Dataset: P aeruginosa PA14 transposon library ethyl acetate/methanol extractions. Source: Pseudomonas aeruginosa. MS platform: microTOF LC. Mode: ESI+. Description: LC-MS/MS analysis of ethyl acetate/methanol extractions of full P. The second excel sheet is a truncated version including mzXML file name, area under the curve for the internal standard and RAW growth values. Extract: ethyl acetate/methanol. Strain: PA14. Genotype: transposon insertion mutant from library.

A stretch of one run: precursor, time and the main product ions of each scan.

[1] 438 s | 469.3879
mz,intensity
116.053,17
147.124,4
172.119,15
173.119,7
209.049,5
270.019,5
306.103,5
329.218,4
450.418,5
469.382,100

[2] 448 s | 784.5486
mz,intensity
122.098,100
123.096,18
124.088,19
307.107,5
495.265,14
551.324,10
552.326,6
607.389,11
608.389,11
663.448,8

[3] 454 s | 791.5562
mz,intensity
124.084,7
129.106,100
130.111,11
130.161,51
131.166,6
132.986,8
458.234,5
495.238,8
685.440,20
686.419,7

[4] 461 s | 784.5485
mz,intensity
122.098,100
123.097,14
124.093,15
267.242,7
439.195,7
453.320,10
497.248,7
607.373,7
614.516,6
663.444,7

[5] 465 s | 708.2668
mz,intensity
317.040,15
333.061,10
463.063,7
651.202,10
653.203,8
667.240,100
668.242,42
669.233,39
670.231,14
685.253,8

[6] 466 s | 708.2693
mz,intensity
299.023,9
317.039,13
383.093,6
415.106,5
433.120,8
651.206,12
667.239,100
668.239,24
669.233,40
670.228,12

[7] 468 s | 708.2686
mz,intensity
299.024,12
317.032,11
383.079,11
433.119,13
651.203,14
652.215,11
667.239,100
668.249,28
669.231,45
670.239,16

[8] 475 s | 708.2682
mz,intensity
265.962,14
333.060,18
398.049,12
595.130,17
651.211,20
653.194,13
667.241,100
668.231,18
669.224,48
670.213,18

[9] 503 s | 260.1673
mz,intensity
133.059,5
146.062,18
147.066,11
175.065,70
176.070,9
186.058,12
188.072,13
200.099,5
258.143,9
260.168,100
